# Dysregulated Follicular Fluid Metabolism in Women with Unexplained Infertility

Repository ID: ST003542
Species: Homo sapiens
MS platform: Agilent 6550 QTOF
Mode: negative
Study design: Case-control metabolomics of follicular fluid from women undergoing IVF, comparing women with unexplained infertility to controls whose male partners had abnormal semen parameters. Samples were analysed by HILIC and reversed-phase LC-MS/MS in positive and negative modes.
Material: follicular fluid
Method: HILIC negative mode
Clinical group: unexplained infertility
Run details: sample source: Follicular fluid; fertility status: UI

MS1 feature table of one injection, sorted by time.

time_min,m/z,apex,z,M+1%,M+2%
1.76,138.862,6.3e2,-,-,-
1.83,817.158,1.1e3,-,-,-
1.83,620.168,6.9e2,-,-,-
1.83,228.989,4.9e2,-,-,-
1.83,797.052,3.4e2,-,-,-
1.83,833.131,2.7e2,-,-,-
1.87,295.047,1.1e3,-,-,-
1.87,297.045,5.6e2,-,-,-
1.87,176.996,4.9e2,-,-,-
1.87,170.944,4.0e2,-,-,-
1.90,207.931,6.7e2,-,-,-
1.90,143.887,6.2e2,-,-,-
1.90,839.139,5.6e2,-,-,-
1.91,217.852,1.0e3,-,-,-
1.91,138.919,9.6e2,-,-,-
1.91,268.800,8.0e2,-,-,-
1.91,793.009,6.7e2,-,-,-
1.91,279.854,4.0e2,-,-,-
1.91,176.010,3.5e2,-,-,-
1.96,150.887,8.9e2,-,-,-
1.96,192.934,5.6e2,-,-,-
2.00,212.939,1.0e3,-,-,-
2.00,214.077,9.7e2,-,-,-
2.00,183.878,8.3e2,-,-,-
2.00,242.991,7.2e2,-,-,-
2.00,265.877,6.2e2,-,-,-
2.00,214.937,5.9e2,-,-,-
2.00,736.049,5.9e2,-,-,-
2.00,280.990,4.8e2,-,-,-
2.00,169.023,3.6e2,-,-,-
2.00,212.886,2.9e2,-,-,-
2.03,143.865,1.1e3,-,-,-
2.03,378.150,9.1e2,-,-,-
2.03,626.101,7.2e2,-,-,-
2.03,114.989,4.9e2,-,-,-
2.03,268.992,4.4e2,-,-,-
2.03,196.943,4.4e2,-,-,-
2.03,300.984,3.3e2,-,-,-
2.05,287.917,7.1e2,-,-,-
2.05,180.977,6.4e2,-,-,-
2.05,218.991,5.0e2,-,-,-
2.05,206.990,4.0e2,-,-,-
2.05,723.011,4.0e2,-,-,-
2.05,254.984,3.7e2,-,-,-
2.05,706.211,3.7e2,-,-,-
2.07,135.901,6.9e2,-,-,-
2.07,713.051,6.5e2,-,-,-
2.07,262.783,6.4e2,-,-,-
2.07,143.884,5.8e2,-,-,-
2.07,182.985,5.4e2,-,-,-
2.07,137.023,4.6e2,-,-,-
2.07,266.804,4.6e2,-,-,-
2.07,188.997,4.1e2,-,-,-
2.07,391.000,3.5e2,-,-,-
2.08,178.948,6.1e2,-,-,-
2.08,130.051,6.0e2,-,-,-
2.08,261.891,4.9e2,-,-,-
2.08,127.003,4.7e2,-,-,-
2.08,150.861,4.3e2,-,-,-
2.10,116.927,9.1e2,-,-,-
2.10,140.917,5.7e2,-,-,-
2.10,341.081,4.3e2,-,-,-
2.10,297.046,4.2e2,-,-,-
2.15,102.955,6.2e2,-,-,-
2.15,739.055,5.1e2,-,-,-
2.15,126.903,5.0e2,-,-,-
2.15,170.991,4.5e2,-,-,-
2.15,314.879,4.4e2,-,-,-
2.15,328.058,4.1e2,-,-,-
2.15,194.988,3.0e2,-,-,-
2.16,143.887,7.6e2,-,-,-
2.16,839.144,5.0e2,-,-,-
2.16,632.040,4.3e2,-,-,-
2.22,165.838,5.4e2,-,-,-
2.22,210.838,3.5e2,-,-,-
2.26,218.065,9.9e2,-,-,-
2.26,290.087,9.5e2,-,-,-
2.26,368.056,9.1e2,-,-,-
2.26,709.040,5.4e2,-,-,-
2.26,261.810,4.9e2,-,-,-
2.26,312.881,4.0e2,-,-,-
2.26,694.051,3.7e2,-,-,-
2.27,141.889,9.6e2,-,-,-
2.27,241.919,8.4e2,-,-,-
2.27,185.876,8.4e2,-,-,-
2.27,283.263,7.5e2,-,-,-
2.27,324.043,6.3e2,-,-,-
2.27,243.914,4.1e2,-,-,-
2.29,117.054,7.9e2,-,-,-
2.29,795.011,6.4e2,-,-,-
2.29,811.145,5.0e2,-,-,-
2.31,373.898,5.7e2,-,-,-
2.31,171.021,5.4e2,-,-,-
2.31,256.953,4.9e2,-,-,-
2.31,715.052,3.7e2,-,-,-
2.35,132.995,1.1e3,-,-,-
2.35,130.888,9.8e2,-,-,-
2.35,148.949,8.3e2,-,-,-
2.35,256.824,7.2e2,-,-,-
2.35,158.892,5.8e2,-,-,-
